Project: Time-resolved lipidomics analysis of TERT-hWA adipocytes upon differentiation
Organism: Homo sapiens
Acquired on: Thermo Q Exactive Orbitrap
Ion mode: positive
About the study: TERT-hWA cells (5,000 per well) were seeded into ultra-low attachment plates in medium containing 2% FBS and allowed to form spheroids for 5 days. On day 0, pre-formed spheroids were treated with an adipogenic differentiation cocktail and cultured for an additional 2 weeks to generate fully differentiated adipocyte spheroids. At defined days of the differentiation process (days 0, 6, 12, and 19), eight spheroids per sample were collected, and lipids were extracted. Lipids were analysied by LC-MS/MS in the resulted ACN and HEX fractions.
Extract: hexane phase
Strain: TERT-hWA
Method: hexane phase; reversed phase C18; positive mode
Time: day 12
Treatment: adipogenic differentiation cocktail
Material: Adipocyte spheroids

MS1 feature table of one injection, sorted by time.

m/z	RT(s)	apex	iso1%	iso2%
251.164	976	5.3e4	-	-
299.258	976	5.1e4	-	-
878.781	979	1.2e5	65	-
883.735	979	8.5e4	71	-
709.826	979	5.8e4	-	-
260.194	979	4.8e4	-	-
820.740	982	1.5e5	-	-
642.604	982	9.6e4	-	-
384.208	982	6.6e4	-	-
331.223	982	5.8e4	-	-
310.913	982	5.7e4	-	-
819.649	984	2.7e5	56	-
815.698	984	2.1e5	-	-
647.559	984	1.2e5	-	-
857.720	984	1.1e5	-	-
852.766	984	1.1e5	-	-
835.623	984	1.0e5	-	-
914.781	984	9.2e4	70	-
626.845	984	8.3e4	-	-
322.223	984	5.4e4	-	-
499.905	984	5.2e4	-	-
864.709	987	3.3e5	73	-
869.664	987	2.6e5	52	-
885.638	987	1.2e5	-	-
714.647	987	6.9e4	-	-
429.319	987	5.2e4	-	-
356.389	987	4.2e4	-	-
843.649	990	8.9e4	-	-
701.410	990	5.1e4	-	-
906.821	990	4.8e4	-	-
776.677	992	2.4e5	50	-
383.331	992	1.2e5	-	-
450.358	992	5.8e4	-	-
495.835	992	4.5e4	-	-
781.633	995	1.5e5	53	-
771.592	995	8.1e4	-	-
911.709	998	1.0e5	63	-
548.829	998	9.6e4	-	-
274.882	998	9.5e4	-	-
855.706	998	8.4e4	-	-
311.256	998	5.6e4	-	-
359.241	1000	1.6e5	-	-
348.990	1000	7.1e4	-	-
271.152	1000	6.1e4	-	-
349.060	1000	5.7e4	-	-
265.180	1000	4.6e4	-	-
441.298	1003	1.8e5	-	-
920.313	1003	1.7e5	-	-
921.314	1003	1.7e5	74	-
481.285	1003	8.9e4	-	-
261.110	1003	8.5e4	-	-
919.737	1003	8.3e4	-	-
271.116	1003	5.5e4	-	-
255.059	1006	1.9e5	-	-
913.726	1006	1.9e5	52	-
302.145	1006	1.9e5	-	-
737.575	1006	1.7e5	-	-
732.617	1006	1.6e5	-	-
650.646	1006	1.3e5	-	-
672.628	1006	1.3e5	-	-
554.463	1006	6.6e4	-	-
305.253	1006	5.2e4	-	-
755.617	1008	2.5e5	48	-
698.630	1008	2.4e5	45	-
886.698	1008	1.5e5	-	-
703.586	1008	1.4e5	-	-
299.147	1008	5.7e4	-	-
272.259	1008	5.1e4	-	-
336.129	1011	1.0e5	-	-
267.158	1011	6.0e4	-	-
887.710	1014	3.3e5	61	24
836.657	1014	2.6e5	65	-
699.597	1016	8.8e4	-	-
575.505	1016	7.9e4	-	-
915.738	1016	6.5e4	-	-
1010.760	1019	2.5e5	83	-
940.683	1019	2.4e5	68	-
751.666	1019	2.3e5	-	-
996.745	1019	1.6e5	85	-
493.409	1019	9.0e4	-	-
859.678	1019	7.4e4	-	-
921.752	1022	1.4e5	-	-
922.839	1022	9.2e4	-	-
577.519	1022	7.5e4	-	-
802.694	1022	7.0e4	-	-
845.719	1024	3.8e5	55	-
846.755	1024	3.2e5	70	-
832.740	1024	2.7e5	60	-
519.441	1024	2.7e5	-	-
906.776	1024	1.7e5	-	-
853.609	1024	1.5e5	65	-
547.473	1024	1.3e5	-	-
999.609	1024	1.2e5	-	-
1185.923	1024	1.0e5	-	-
735.630	1024	1.0e5	-	-
899.698	1024	8.6e4	-	-
694.833	1024	7.9e4	-	-
860.732	1024	7.5e4	-	-
313.235	1024	6.6e4	-	-
701.255	1024	5.4e4	-	-
751.564	1024	5.1e4	-	-
765.579	1027	1.4e5	-	-
924.649	1027	1.0e5	-	-
880.760	1027	7.6e4	-	-
304.300	1027	5.3e4	-	-
918.812	1030	2.7e5	59	-
887.655	1030	1.9e5	54	-
916.797	1030	1.6e5	77	-
764.619	1030	1.5e5	-	-
493.426	1030	1.0e5	-	-
827.590	1030	1.0e5	-	-
922.756	1030	7.0e4	-	-
269.175	1030	6.5e4	-	-
281.165	1030	5.9e4	-	-
974.812	1030	5.4e4	-	-
289.141	1030	5.3e4	-	-
276.119	1030	5.2e4	-	-
764.605	1032	1.7e5	57	-
764.770	1032	6.8e4	-	-
388.255	1032	6.1e4	-	-
848.769	1035	3.9e5	63	21
834.754	1035	2.3e5	70	-
828.810	1035	1.1e5	-	-
521.457	1035	8.8e4	-	-
290.284	1035	6.6e4	-	-
822.753	1038	1.7e5	53	-
861.638	1038	1.6e5	59	-
878.779	1038	1.2e5	49	-
808.738	1038	1.2e5	-	-
684.804	1038	7.5e4	-	-
340.929	1038	7.3e4	-	-
613.184	1038	6.7e4	-	-
906.821	1038	6.1e4	-	-
769.691	1038	6.0e4	-	-
377.326	1038	6.0e4	-	-
299.258	1038	5.6e4	-	-
295.212	1038	5.0e4	-	-
764.735	1041	1.4e5	50	-
781.710	1041	9.4e4	-	-
883.735	1041	9.1e4	-	-
1159.909	1041	7.7e4	84	-
491.409	1041	7.3e4	-	-
462.147	1041	6.9e4	-	-
834.718	1041	6.2e4	-	-
513.420	1041	5.4e4	-	-
774.272	1041	5.1e4	-	-
363.930	1043	7.3e4	-	-
301.162	1043	6.4e4	-	-
465.378	1043	5.3e4	-	-
982.730	1046	2.2e5	70	-
558.858	1046	1.1e5	-	-
885.671	1049	3.8e5	61	-
908.750	1049	1.6e5	82	-
443.335	1049	9.4e4	-	-
901.647	1049	8.5e4	-	-
366.264	1049	5.5e4	-	-
300.217	1049	5.0e4	-	-
899.767	1051	3.7e5	58	-
920.770	1051	3.0e5	55	-
733.576	1051	2.0e5	50	-
468.816	1051	5.6e4	-	-
252.181	1051	5.4e4	-	-
253.216	1051	5.2e4	-	-
422.882	1054	1.8e5	-	-
301.901	1054	7.6e4	-	-
825.638	1057	2.2e5	51	-
264.929	1057	7.4e4	-	-
276.879	1057	5.7e4	-	-
313.162	1057	5.6e4	-	-
284.993	1057	5.5e4	-	-
338.269	1057	5.2e4	-	-
342.869	1059	1.7e5	-	-
256.851	1059	7.0e4	-	-
311.257	1059	5.6e4	-	-
752.790	1059	5.5e4	-	-
556.861	1062	3.3e5	-	-
918.756	1062	1.3e5	60	-
923.713	1062	1.2e5	-	-
923.769	1062	9.9e4	-	-
422.327	1062	8.7e4	-	-
305.253	1062	7.0e4	-	-
588.553	1062	6.2e4	-	-
256.176	1062	5.5e4	-	-
268.176	1062	5.4e4	-	-
389.254	1062	4.9e4	-	-
448.351	1062	4.4e4	-	-
569.434	1065	3.8e5	35	-
799.623	1065	2.3e5	56	-
553.460	1065	1.5e5	45	-
865.662	1065	1.5e5	-	-
614.819	1065	1.3e5	-	-
437.876	1065	1.3e5	-	-
309.204	1065	1.3e5	-	-
925.783	1065	8.4e4	-	-
871.761	1065	7.8e4	-	-
469.330	1065	7.3e4	-	-
320.316	1065	6.6e4	-	-
709.825	1065	5.8e4	-	-
349.060	1065	5.6e4	-	-
536.803	1065	5.3e4	-	-
271.115	1065	5.3e4	-	-
383.204	1067	3.3e5	19	-
410.857	1067	2.1e5	-	-
255.059	1067	1.9e5	-	-
369.888	1067	1.2e5	-	-
317.115	1067	1.1e5	-	-
281.173	1067	8.9e4	-	-
348.990	1067	7.7e4	-	-
481.285	1067	7.7e4	-	-
415.273	1067	6.1e4	-	-
267.158	1067	6.0e4	-	-
560.522	1067	5.6e4	-	-
269.136	1067	5.5e4	-	-
719.855	1067	5.3e4	-	-
270.978	1067	5.0e4	-	-
429.241	1070	2.9e5	28	-
379.917	1070	1.7e5	-	-
773.607	1070	1.5e5	-	-
686.439	1070	6.9e4	-	-
567.322	1070	6.8e4	-	-
478.179	1070	4.8e4	-	-
835.680	1073	1.5e5	62	-
505.863	1073	1.1e5	-	-
344.866	1073	1.1e5	-	-
750.794	1073	8.5e4	-	-
641.839	1073	7.4e4	-	-
350.987	1073	6.5e4	-	-
352.248	1073	5.9e4	-	-
310.913	1073	5.8e4	-	-
450.358	1073	5.7e4	-	-
499.905	1073	5.5e4	-	-
922.784	1075	3.1e5	59	-
864.657	1075	2.3e5	-	-
311.929	1075	1.4e5	-	-
257.136	1075	9.2e4	-	-
380.280	1075	6.3e4	-	-
479.393	1075	4.6e4	-	-
470.246	1075	4.5e4	-	-
872.741	1078	1.0e5	-	-
726.659	1081	3.0e5	52	-
272.149	1081	1.0e5	-	-
335.221	1081	7.1e4	-	-
1095.632	1083	2.1e5	-	-
1017.610	1083	1.2e5	-	-
319.224	1083	1.1e5	-	-
261.131	1083	8.0e4	-	-
274.171	1083	7.4e4	-	-
830.722	1086	3.4e5	47	-
923.773	1086	3.0e5	-	-
868.789	1086	2.9e5	-	-
801.697	1086	2.7e5	-	-
908.651	1086	2.6e5	60	-
802.700	1086	2.5e5	54	-
920.825	1086	2.2e5	55	-
949.626	1086	1.7e5	76	-
1085.599	1086	1.3e5	-	-
869.807	1086	1.2e5	-	-
750.560	1086	1.1e5	-	-
889.763	1086	9.7e4	-	-
583.377	1086	8.6e4	-	-
884.685	1089	1.6e5	-	-
1018.614	1089	1.3e5	-	-
381.340	1089	6.7e4	-	-
362.226	1089	6.7e4	-	-
295.212	1089	5.9e4	-	-
882.642	1091	3.4e5	68	44
399.250	1091	9.1e4	-	-
299.258	1091	8.7e4	-	-
625.237	1094	1.0e5	-	-
344.105	1094	8.3e4	-	-
400.233	1094	7.1e4	-	-
1001.626	1097	3.4e5	81	-
775.683	1097	3.3e5	51	27
856.738	1097	3.3e5	47	-
908.790	1097	3.0e5	67	24
923.609	1097	1.7e5	-	-
991.598	1097	1.6e5	-	-
300.202	1097	1.4e5	-	-
554.176	1097	1.1e5	-	-
281.248	1097	9.9e4	-	-
433.332	1097	9.9e4	-	-
270.279	1097	9.7e4	-	-
1137.600	1097	9.4e4	-	-
571.461	1097	8.9e4	-	-
283.190	1097	8.1e4	-	-
274.164	1097	5.8e4	-	-
448.350	1097	5.1e4	-	-
766.619	1099	3.3e5	-	-
766.766	1099	3.3e5	54	-
1069.612	1099	1.8e5	67	-
441.788	1099	1.1e5	-	-
495.441	1099	1.0e5	-	-
251.000	1099	1.0e5	-	-
469.393	1099	9.3e4	-	-
863.751	1099	8.6e4	-	-
1059.583	1099	8.6e4	-	-
1187.939	1099	8.5e4	-	-
557.445	1099	7.9e4	-	-
326.254	1099	7.9e4	-	-
328.248	1099	7.9e4	-	-
251.164	1099	7.3e4	-	-
265.180	1099	7.0e4	-	-
285.242	1099	5.5e4	-	-
836.768	1102	3.4e5	59	-
493.425	1102	2.5e5	-	-
563.369	1102	7.9e4	-	-
889.667	1105	3.0e5	67	-
523.468	1105	1.1e5	-	-
255.196	1105	9.0e4	-	-
915.818	1105	8.9e4	-	-
370.129	1105	8.7e4	-	-
970.786	1105	8.6e4	-	-
363.252	1105	8.0e4	-	-
355.289	1105	6.8e4	-	-
251.128	1105	5.7e4	-	-
928.832	1108	2.0e5	75	-
882.752	1108	2.0e5	68	-
420.319	1108	1.0e5	-	-
761.605	1110	1.1e5	-	-
253.180	1110	1.0e5	-	-
314.196	1110	1.0e5	-	-
838.839	1110	8.9e4	-	-
773.275	1110	6.3e4	-	-
941.700	1113	1.7e5	74	48
269.248	1113	1.1e5	-	-
949.801	1113	9.5e4	-	-
769.633	1116	1.1e5	61	-
828.811	1116	1.0e5	-	-
914.817	1116	9.0e4	-	-
332.279	1116	8.3e4	-	-
887.713	1116	8.0e4	-	-
378.900	1116	7.0e4	-	-
408.917	1116	5.5e4	-	-
260.186	1119	1.2e5	-	-
916.834	1119	8.4e4	-	-
901.803	1119	7.5e4	-	-
709.825	1119	7.1e4	-	-
363.930	1119	6.8e4	-	-
638.656	1119	6.6e4	-	-
446.888	1119	6.4e4	-	-
982.728	1121	2.7e5	76	-
908.769	1121	1.6e5	71	-
255.159	1121	1.2e5	-	-
978.848	1121	1.2e5	-	-
560.423	1121	9.7e4	-	-
257.190	1121	7.1e4	-	-
634.876	1124	2.7e5	-	-
366.264	1124	6.5e4	-	-
384.208	1124	6.5e4	-	-
352.248	1124	6.5e4	-	-
332.206	1124	6.2e4	-	-
613.184	1124	5.3e4	-	-
299.147	1124	5.2e4	-	-
492.405	1127	3.2e5	-	-
624.847	1127	2.5e5	-	-
447.904	1127	1.9e5	-	-
275.258	1127	1.5e5	-	-
583.879	1127	1.5e5	-	-
760.823	1127	1.4e5	-	-
515.892	1127	1.3e5	-	-
770.851	1127	1.3e5	-	-
330.009	1127	1.3e5	-	-
414.313	1127	1.2e5	-	-
315.178	1127	1.0e5	-	-
374.063	1127	9.5e4	-	-
358.250	1127	9.2e4	-	-
414.183	1127	8.1e4	-	-
411.172	1127	7.7e4	-	-
340.929	1127	6.7e4	-	-
709.516	1127	6.5e4	-	-
651.866	1127	6.2e4	-	-
400.828	1127	5.7e4	-	-
324.217	1129	3.8e5	22	-
284.961	1129	3.7e5	-	-
576.535	1129	2.3e5	40	-
692.835	1129	2.0e5	-	-
354.894	1129	1.9e5	-	-
342.869	1129	1.5e5	-	-
255.059	1129	1.4e5	-	-
546.832	1129	1.4e5	-	-
490.870	1129	1.4e5	-	-
441.298	1129	1.4e5	-	-
328.081	1129	1.1e5	-	-
573.850	1129	1.1e5	-	-
974.814	1129	8.8e4	-	-
553.459	1129	8.7e4	-	-
428.199	1129	8.6e4	-	-
750.794	1129	7.8e4	-	-
281.173	1129	7.6e4	-	-
504.361	1129	7.4e4	-	-
470.246	1129	7.4e4	-	-
301.900	1129	7.1e4	-	-
272.259	1129	6.0e4	-	-
284.993	1129	5.9e4	-	-
335.125	1132	3.8e5	20	-
556.860	1132	3.3e5	-	-
1077.695	1132	3.0e5	75	-
1100.771	1132	2.3e5	71	-
702.864	1132	1.9e5	-	-
299.110	1132	1.8e5	-	-
